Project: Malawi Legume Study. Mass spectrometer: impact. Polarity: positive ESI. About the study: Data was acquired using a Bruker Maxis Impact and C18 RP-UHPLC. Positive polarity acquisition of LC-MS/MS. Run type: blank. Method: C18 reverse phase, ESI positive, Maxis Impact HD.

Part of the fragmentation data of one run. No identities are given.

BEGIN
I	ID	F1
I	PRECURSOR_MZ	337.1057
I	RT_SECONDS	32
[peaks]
337.105  999
331.219  129
161.006  90
300.010  82
284.937  72
330.923  68
237.915  63
331.118  61
188.919  57
303.060  57
END

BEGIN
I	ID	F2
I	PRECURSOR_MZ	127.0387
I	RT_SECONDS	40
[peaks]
127.039  999
84.959  897
102.968  122
88.025  72
109.024  60
78.987  50
100.076  45
82.912  41
END

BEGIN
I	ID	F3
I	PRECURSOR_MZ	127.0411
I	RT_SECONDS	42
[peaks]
127.039  999
84.959  654
113.003  94
83.084  92
85.963  78
108.046  75
86.953  59
120.981  46
END

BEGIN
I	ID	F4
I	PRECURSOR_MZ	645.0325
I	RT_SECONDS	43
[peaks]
426.871  999
314.839  704
483.099  704
197.012  659
488.116  636
326.851  613
440.321  613
302.333  590
542.263  568
572.905  568
END

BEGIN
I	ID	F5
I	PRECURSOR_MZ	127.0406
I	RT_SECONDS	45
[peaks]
127.039  999
84.960  930
108.046  123
113.018  105
120.981  87
114.024  84
85.945  78
89.008  78
84.047  72
116.972  69
END

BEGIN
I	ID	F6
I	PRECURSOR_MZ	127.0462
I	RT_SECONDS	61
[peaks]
84.961  999
END

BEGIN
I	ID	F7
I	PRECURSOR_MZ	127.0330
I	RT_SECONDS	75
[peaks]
84.959  999
102.970  222
103.977  109
116.973  80
110.065  53
END

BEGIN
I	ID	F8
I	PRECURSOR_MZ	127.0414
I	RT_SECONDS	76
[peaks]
127.038  999
84.960  685
102.970  282
120.976  98
114.022  73
83.049  66
84.045  66
END

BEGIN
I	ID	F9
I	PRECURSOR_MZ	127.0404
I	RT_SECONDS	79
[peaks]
127.039  999
84.959  464
102.971  105
111.103  89
END

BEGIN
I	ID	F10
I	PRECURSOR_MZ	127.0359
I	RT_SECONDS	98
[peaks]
127.040  999
84.960  390
102.968  140
124.040  128
85.958  104
125.026  97
120.979  73
99.005  64
122.978  64
110.055  52
END

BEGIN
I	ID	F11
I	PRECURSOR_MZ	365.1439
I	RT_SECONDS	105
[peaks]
257.247  999
232.075  840
173.956  817
338.213  726
339.230  726
293.937  704
302.988  658
183.024  613
281.070  613
246.919  590
END

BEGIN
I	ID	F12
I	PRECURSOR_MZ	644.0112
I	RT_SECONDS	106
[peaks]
644.005  999
538.115  107
447.364  104
446.487  101
513.462  98
579.558  86
592.917  83
635.715  83
587.071  80
339.843  77
END

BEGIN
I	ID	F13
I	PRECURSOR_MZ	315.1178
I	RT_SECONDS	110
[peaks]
149.060  999
150.063  165
162.990  73
172.020  73
204.937  73
255.112  73
285.993  73
158.931  68
174.902  68
246.125  68
END

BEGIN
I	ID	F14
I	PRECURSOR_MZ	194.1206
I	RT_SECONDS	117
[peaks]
194.118  999
135.044  271
190.012  106
170.006  88
167.022  82
136.043  80
173.065  74
155.083  72
82.071  69
189.004  64
END

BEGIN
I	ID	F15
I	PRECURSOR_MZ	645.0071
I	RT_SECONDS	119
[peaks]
645.012  999
455.933  906
435.935  767
341.226  744
449.113  744
341.953  720
331.215  650
561.000  604
368.869  581
592.054  581
END

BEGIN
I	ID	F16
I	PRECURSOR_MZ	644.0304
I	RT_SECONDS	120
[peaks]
503.127  999
324.172  926
330.280  877
311.031  853
462.436  828
424.896  804
405.000  780
351.914  755
506.252  755
458.913  731
END

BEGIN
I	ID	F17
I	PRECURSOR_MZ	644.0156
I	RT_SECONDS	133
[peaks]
644.014  999
640.995  109
559.372  106
425.144  96
516.315  96
517.894  93
212.915  90
327.768  90
521.238  90
370.945  86
END

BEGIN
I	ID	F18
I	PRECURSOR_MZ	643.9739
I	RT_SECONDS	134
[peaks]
276.943  999
641.006  937
392.870  877
538.360  856
388.861  775
560.498  775
544.153  754
380.241  714
326.940  673
450.856  673
END

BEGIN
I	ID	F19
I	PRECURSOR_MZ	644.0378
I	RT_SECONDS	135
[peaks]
589.041  999
641.001  959
407.065  860
420.345  739
459.485  700
264.018  679
475.332  660
211.015  639
458.922  639
502.992  639
END

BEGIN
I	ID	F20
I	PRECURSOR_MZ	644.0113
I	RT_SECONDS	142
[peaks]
644.012  999
354.377  122
286.897  116
396.481  116
432.471  116
487.464  104
292.935  100
379.980  100
453.815  97
409.080  91
END

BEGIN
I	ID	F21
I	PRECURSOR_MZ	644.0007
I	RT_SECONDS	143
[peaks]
641.506  999
330.880  660
433.017  660
631.213  641
417.994  622
631.015  603
583.247  584
457.354  566
448.930  547
563.696  528
END

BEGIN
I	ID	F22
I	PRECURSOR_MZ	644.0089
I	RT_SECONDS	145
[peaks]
644.011  999
375.058  151
471.903  114
548.308  105
590.006  105
483.944  102
405.441  99
348.906  96
407.042  96
442.487  96
END

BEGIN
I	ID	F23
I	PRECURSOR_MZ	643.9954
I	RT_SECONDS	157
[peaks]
541.494  999
370.851  698
528.865  641
378.873  622
221.009  603
572.967  603
566.999  566
532.928  547
393.108  528
495.992  528
END

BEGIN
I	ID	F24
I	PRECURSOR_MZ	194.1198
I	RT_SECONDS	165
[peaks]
194.119  999
176.988  130
105.037  86
89.060  76
151.046  71
166.025  66
135.036  64
109.947  53
163.027  51
170.975  51
END

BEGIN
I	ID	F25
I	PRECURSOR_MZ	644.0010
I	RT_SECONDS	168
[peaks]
644.007  999
527.886  123
439.044  116
511.806  116
531.372  113
313.896  103
325.025  100
485.107  100
409.052  96
478.994  93
END

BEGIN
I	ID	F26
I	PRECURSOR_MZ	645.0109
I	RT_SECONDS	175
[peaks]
491.813  999
83.022  944
254.161  916
580.178  916
444.429  888
174.885  805
613.074  805
142.070  749
183.050  749
347.766  749
END

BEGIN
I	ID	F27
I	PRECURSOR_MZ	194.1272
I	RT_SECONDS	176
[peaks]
152.932  999
121.097  849
169.995  749
141.970  724
156.008  524
135.048  500
152.023  500
131.082  424
133.067  424
165.164  399
END

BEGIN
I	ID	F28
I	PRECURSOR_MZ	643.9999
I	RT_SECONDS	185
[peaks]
522.952  999
536.092  976
584.814  817
630.092  817
520.368  795
245.969  727
451.541  727
512.533  727
139.005  658
314.911  658
END

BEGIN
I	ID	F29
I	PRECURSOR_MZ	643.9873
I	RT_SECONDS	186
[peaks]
622.034  999
579.008  929
221.133  813
282.995  813
525.813  813
489.656  767
495.284  767
534.102  767
340.901  743
610.307  743
END

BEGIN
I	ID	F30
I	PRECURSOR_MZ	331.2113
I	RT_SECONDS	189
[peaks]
331.211  999
329.205  265
149.061  261
176.068  95
202.009  95
285.040  91
214.122  88
125.095  82
250.930  82
271.889  82
END

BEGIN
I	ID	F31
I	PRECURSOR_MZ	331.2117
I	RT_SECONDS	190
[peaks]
331.212  999
149.060  205
329.180  155
269.891  141
150.061  118
268.134  96
251.926  93
234.075  90
147.113  84
158.008  82
END

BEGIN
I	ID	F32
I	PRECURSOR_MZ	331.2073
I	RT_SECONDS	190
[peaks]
331.209  999
329.193  218
149.056  112
170.994  74
255.141  74
112.992  71
234.977  69
81.068  67
293.139  65
159.032  61
END

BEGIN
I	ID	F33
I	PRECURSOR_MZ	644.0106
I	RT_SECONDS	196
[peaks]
644.005  999
220.987  120
463.952  114
500.991  111
512.111  108
628.941  101
343.679  98
622.198  95
370.240  92
500.025  92
END

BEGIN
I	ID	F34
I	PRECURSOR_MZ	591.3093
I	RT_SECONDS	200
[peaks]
343.165  999
344.161  141
404.222  126
500.144  123
399.820  120
215.037  113
260.966  113
368.153  110
431.958  110
261.941  101
END

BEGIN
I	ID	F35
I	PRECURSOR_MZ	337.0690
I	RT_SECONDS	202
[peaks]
337.066  999
195.018  431
214.917  421
327.184  347
199.072  315
239.111  315
144.955  305
309.138  305
335.140  305
90.997  284
END

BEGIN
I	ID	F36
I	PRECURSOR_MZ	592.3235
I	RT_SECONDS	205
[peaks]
343.169  999
344.171  259
592.330  173
445.016  86
199.181  77
415.035  77
427.857  77
269.127  72
528.014  72
530.183  72
END

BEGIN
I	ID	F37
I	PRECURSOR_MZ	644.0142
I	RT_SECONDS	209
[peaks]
644.015  999
314.128  109
565.552  106
129.069  103
548.885  103
565.595  100
118.997  98
315.038  95
282.908  92
557.118  92
END

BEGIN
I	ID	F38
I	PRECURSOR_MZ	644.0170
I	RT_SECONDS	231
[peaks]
644.012  999
417.069  149
249.070  136
216.986  127
546.922  111
510.245  108
522.023  108
621.038  108
566.897  105
466.164  101
END

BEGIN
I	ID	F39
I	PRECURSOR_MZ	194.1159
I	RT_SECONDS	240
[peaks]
194.119  999
135.041  314
107.906  154
177.963  144
105.033  141
146.990  124
152.076  115
177.028  115
151.953  95
134.063  85
END

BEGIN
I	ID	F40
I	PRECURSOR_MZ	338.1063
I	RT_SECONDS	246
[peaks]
338.110  999
331.214  158
305.958  102
225.752  96
295.193  91
118.001  83
253.106  78
264.083  78
303.937  75
232.875  72
END

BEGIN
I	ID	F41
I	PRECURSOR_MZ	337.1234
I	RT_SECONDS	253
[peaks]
335.223  999
194.950  419
299.072  407
313.211  382
179.013  358
184.996  333
329.901  321
213.044  308
290.884  308
195.957  296
END

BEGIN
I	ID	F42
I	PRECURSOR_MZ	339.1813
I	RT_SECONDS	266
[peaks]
337.106  999
295.039  66
255.102  54
85.024  52
224.005  52
301.022  41
139.073  37
109.032  35
158.016  35
316.903  35
END

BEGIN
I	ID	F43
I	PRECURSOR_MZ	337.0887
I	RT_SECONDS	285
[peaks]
313.207  999
288.095  963
335.188  909
210.862  570
230.873  482
294.026  464
250.995  446
277.183  428
312.920  428
168.951  392
END

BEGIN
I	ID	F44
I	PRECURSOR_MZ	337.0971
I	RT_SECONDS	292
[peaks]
335.131  999
297.130  977
275.012  755
316.106  733
184.020  577
289.020  577
283.963  555
294.094  555
227.968  533
313.213  510
END

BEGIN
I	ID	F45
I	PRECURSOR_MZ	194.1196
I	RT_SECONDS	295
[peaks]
194.119  999
135.043  336
156.027  101
171.096  84
136.045  75
188.973  67
170.944  61
182.047  61
178.014  55
133.964  49
END

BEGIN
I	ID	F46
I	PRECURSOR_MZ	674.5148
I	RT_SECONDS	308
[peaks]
657.465  999
609.015  929
312.939  882
398.182  882
477.569  813
175.130  790
365.145  743
377.365  743
611.140  743
220.041  720
END

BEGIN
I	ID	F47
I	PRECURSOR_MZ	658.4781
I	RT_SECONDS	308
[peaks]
175.133  999
117.091  764
233.175  522
291.220  292
655.300  151
349.259  139
135.100  124
99.078  116
176.139  114
115.077  111
END

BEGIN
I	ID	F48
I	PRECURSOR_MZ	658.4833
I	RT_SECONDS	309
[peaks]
117.091  999
175.131  527
233.175  441
118.092  190
291.209  183
349.257  147
291.238  101
260.183  99
545.606  94
643.551  94
END

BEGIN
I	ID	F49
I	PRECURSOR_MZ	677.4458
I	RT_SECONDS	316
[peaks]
677.441  999
326.168  134
193.005  128
659.341  121
323.025  118
661.565  115
175.132  108
392.019  105
439.746  105
495.114  105
END

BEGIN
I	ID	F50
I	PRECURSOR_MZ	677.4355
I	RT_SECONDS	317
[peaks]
586.095  999
271.125  845
191.050  768
553.380  730
603.417  653
295.232  634
626.487  615
492.007  595
576.688  595
675.466  595
END

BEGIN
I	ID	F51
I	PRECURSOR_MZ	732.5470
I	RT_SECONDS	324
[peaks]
117.091  999
535.961  935
375.241  893
236.021  744
291.915  701
449.762  617
233.190  595
564.922  595
472.950  574
505.336  553
END

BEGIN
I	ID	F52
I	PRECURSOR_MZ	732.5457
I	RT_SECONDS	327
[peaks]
732.554  999
560.049  737
365.904  557
665.236  540
89.984  524
565.204  491
606.345  491
383.075  475
696.906  475
103.951  442
END

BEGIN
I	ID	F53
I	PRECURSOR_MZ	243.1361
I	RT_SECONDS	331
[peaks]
243.138  999
171.918  117
207.105  102
220.028  99
173.006  82
215.009  79
240.903  79
161.988  67
206.088  64
121.024  61
END

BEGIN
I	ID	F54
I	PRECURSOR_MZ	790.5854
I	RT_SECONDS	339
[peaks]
790.594  999
346.983  421
184.073  410
268.967  410
369.900  400
632.836  379
255.991  358
511.948  347
233.179  305
405.023  305
END

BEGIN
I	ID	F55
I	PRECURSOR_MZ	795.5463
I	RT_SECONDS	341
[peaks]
795.541  999
793.515  22
401.328  22
770.053  21
124.080  18
366.755  18
538.528  18
88.036  17
645.651  17
693.914  16
END

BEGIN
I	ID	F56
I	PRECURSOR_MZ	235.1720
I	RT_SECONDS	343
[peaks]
235.171  999
211.987  124
179.098  105
105.035  94
229.990  91
233.115  91
212.964  88
218.051  77
219.915  77
194.029  75
END

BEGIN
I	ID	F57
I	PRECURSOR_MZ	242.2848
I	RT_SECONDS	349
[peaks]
242.287  999
124.997  125
85.005  78
84.875  61
237.019  58
END

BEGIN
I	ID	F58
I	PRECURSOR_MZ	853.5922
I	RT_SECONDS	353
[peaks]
184.073  999
124.997  648
115.066  629
850.498  629
644.041  610
207.191  573
116.916  555
443.214  537
694.639  537
367.196  518
END

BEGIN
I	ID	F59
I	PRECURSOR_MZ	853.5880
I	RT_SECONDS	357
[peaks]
853.587  999
454.017  79
431.120  64
845.070  64
95.084  60
136.008  58
425.169  53
329.974  48
299.002  46
515.327  44
END

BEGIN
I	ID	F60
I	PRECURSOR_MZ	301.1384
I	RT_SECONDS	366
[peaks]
301.143  999
236.882  131
281.170  101
106.047  87
225.062  84
155.952  74
285.204  74
163.007  71
228.959  71
299.169  71
END

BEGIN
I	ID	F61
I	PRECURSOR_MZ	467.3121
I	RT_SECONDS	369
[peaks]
467.313  999
307.778  87
422.001  87
435.508  87
85.027  84
252.940  79
328.240  79
448.020  79
464.258  76
270.930  73
END

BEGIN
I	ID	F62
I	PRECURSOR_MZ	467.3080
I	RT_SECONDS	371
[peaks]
467.308  999
329.700  147
442.200  130
442.518  120
97.099  116
133.096  106
429.031  106
369.108  99
464.810  99
183.013  92
END

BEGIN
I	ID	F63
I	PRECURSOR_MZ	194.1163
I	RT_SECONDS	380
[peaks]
194.120  999
135.048  220
152.079  90
170.989  87
134.908  84
157.965  80
188.976  77
190.988  65
141.141  59
148.157  53
END

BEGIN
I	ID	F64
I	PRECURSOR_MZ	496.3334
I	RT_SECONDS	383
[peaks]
496.336  999
313.277  127
353.301  89
358.293  89
233.206  84
475.680  81
437.185  72
363.225  67
303.135  65
350.088  65
END

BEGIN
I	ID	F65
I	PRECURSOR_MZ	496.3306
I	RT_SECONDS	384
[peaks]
496.329  999
474.296  197
117.093  127
493.319  127
473.765  114
341.311  110
451.518  107
454.228  107
452.026  104
302.118  100
END

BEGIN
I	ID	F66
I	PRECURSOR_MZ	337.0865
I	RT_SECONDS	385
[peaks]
291.116  999
272.913  881
218.094  823
161.120  646
205.025  646
270.908  646
196.856  558
331.868  529
221.122  500
82.065  470
END

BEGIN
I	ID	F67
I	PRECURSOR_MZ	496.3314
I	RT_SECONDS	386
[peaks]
496.331  999
117.091  150
162.002  98
400.275  89
313.270  86
413.185  81
479.230  81
357.248  76
144.079  66
428.297  64
END

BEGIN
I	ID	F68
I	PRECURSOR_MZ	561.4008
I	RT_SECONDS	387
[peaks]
561.393  999
559.270  122
510.923  119
430.366  112
276.885  95
255.053  88
436.319  85
438.944  85
519.123  85
543.016  85
END

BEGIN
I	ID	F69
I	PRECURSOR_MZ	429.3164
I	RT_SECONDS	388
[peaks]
429.317  999
309.175  125
202.112  116
375.030  101
244.073  92
113.122  89
220.946  89
377.209  89
359.216  86
85.102  83
END

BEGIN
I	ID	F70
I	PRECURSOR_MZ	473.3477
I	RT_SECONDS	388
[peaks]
473.344  999
101.056  108
117.091  105
143.997  102
452.970  99
430.258  93
80.948  90
111.120  84
396.077  84
471.278  84
END

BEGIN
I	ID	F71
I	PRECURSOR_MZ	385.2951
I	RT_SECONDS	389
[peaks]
385.295  999
324.327  168
117.998  102
173.119  99
302.001  96
329.088  87
303.185  81
123.026  78
145.821  72
178.019  72
END

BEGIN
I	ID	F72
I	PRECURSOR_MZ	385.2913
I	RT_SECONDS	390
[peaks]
385.293  999
80.948  88
185.019  67
324.336  59
239.232  50
373.238  50
383.223  48
145.002  46
359.238  44
140.000  42
END

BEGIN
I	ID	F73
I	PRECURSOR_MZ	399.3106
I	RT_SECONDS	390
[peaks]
399.310  999
169.068  108
299.140  77
342.087  74
388.006  74
176.982  71
176.157  68
350.965  65
397.061  65
287.203  61
END

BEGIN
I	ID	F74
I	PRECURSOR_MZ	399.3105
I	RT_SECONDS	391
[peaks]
399.309  999
241.169  122
283.269  118
139.011  112
330.190  86
356.148  86
177.092  77
202.017  77
284.274  74
207.925  70
END

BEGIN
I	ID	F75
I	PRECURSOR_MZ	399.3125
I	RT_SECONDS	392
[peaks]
399.309  999
242.853  82
377.017  77
397.179  75
262.126  70
154.943  65
133.067  62
230.151  62
381.104  60
203.057  57
END

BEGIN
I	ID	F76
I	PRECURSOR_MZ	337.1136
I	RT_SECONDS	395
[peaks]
312.696  999
242.946  777
262.982  644
236.241  599
309.160  533
272.993  488
321.164  466
331.222  444
208.964  422
319.189  422
END

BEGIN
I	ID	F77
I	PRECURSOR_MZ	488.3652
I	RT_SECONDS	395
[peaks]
488.364  999
321.214  180
85.062  162
135.002  130
254.052  125
83.087  120
89.060  116
129.067  116
412.050  111
181.120  106
END

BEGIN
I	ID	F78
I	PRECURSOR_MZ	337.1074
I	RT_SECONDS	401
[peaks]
337.106  999
255.132  30
292.876  28
247.239  24
285.886  24
192.936  22
208.856  22
321.278  20
246.895  17
292.933  17
END

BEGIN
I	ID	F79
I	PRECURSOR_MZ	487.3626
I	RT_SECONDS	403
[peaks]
487.361  999
443.286  99
330.886  79
339.211  76
143.091  74
299.260  64
335.110  62
471.707  62
105.070  59
352.973  59
END

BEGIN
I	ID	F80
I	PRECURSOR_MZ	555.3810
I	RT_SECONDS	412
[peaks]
555.381  999
185.989  488
500.011  465
535.705  406
426.874  395
85.027  349
175.131  325
492.311  279
115.960  267
371.354  267
END

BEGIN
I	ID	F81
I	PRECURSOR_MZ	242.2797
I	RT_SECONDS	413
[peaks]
99.118  999
168.106  571
END

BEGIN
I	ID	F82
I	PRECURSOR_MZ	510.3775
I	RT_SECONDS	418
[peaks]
142.027  999
369.353  321
147.122  255
243.214  143
339.294  109
179.178  95
107.092  88
137.138  83
161.097  78
109.099  71
END

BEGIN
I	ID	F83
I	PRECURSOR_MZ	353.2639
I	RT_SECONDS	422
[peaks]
331.302  999
338.337  679
351.176  320
313.290  289
349.319  289
191.171  281
264.273  281
149.102  250
332.313  242
87.042  219
END

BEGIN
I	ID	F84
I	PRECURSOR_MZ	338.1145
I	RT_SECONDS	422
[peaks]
81.069  999
267.923  571
128.952  550
172.088  510
193.082  510
80.946  489
265.273  469
278.972  408
336.203  408
335.171  346
END

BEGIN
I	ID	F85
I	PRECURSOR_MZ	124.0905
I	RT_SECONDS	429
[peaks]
124.087  999
115.972  102
END

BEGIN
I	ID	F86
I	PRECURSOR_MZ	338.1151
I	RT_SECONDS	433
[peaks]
163.976  999
145.992  766
326.914  766
163.069  733
332.832  566
END

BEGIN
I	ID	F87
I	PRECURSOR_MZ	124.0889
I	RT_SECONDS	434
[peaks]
124.087  999
115.967  56
96.042  43
113.960  42
END

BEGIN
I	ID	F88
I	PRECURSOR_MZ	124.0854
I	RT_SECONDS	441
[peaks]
124.087  999
123.095  103
124.034  28
123.040  24
END

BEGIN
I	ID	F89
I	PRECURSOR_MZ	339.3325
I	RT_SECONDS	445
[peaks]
337.105  999
153.130  118
330.809  87
337.067  84
184.878  72
209.074  72
149.137  70
207.068  70
297.883  70
97.070  65
END

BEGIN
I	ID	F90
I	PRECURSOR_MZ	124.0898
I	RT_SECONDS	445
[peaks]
124.087  999
84.042  51
107.148  50
END

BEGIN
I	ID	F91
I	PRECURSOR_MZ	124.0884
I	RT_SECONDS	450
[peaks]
124.088  999
102.956  54
116.972  46
END

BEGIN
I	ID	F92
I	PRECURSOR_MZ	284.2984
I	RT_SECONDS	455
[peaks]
284.297  999
149.140  68
186.157  57
153.122  51
200.201  51
278.871  51
97.102  49
240.232  47
162.097  41
263.895  39
END

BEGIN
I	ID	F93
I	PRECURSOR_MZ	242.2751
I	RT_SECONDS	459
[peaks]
184.890  999
220.917  786
194.923  744
125.098  425
162.910  383
238.916  361
END

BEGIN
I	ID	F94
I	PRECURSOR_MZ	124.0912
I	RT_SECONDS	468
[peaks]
124.088  999
83.060  56
116.970  39
115.963  32
END

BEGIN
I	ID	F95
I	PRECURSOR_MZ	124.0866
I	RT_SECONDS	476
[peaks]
124.088  999
84.043  18
END

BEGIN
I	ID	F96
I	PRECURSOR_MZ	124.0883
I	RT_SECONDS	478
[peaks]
124.087  999
96.040  20
115.964  20
END

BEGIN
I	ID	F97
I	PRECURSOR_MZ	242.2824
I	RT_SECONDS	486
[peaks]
184.878  999
107.954  531
86.105  510
236.972  446
238.885  361
END

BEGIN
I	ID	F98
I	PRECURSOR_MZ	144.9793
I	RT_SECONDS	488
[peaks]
121.967  999
144.981  251
117.979  130
123.961  115
104.023  76
85.040  67
121.946  67
131.963  51
END

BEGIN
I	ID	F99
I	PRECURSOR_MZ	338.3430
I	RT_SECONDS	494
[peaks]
338.347  999
321.074  184
303.312  163
325.848  139
242.851  135
123.123  114
200.979  114
237.217  114
331.922  110
107.087  106
END

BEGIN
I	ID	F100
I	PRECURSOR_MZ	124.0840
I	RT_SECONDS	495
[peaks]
124.086  999
123.093  195
124.058  48
123.963  32
END
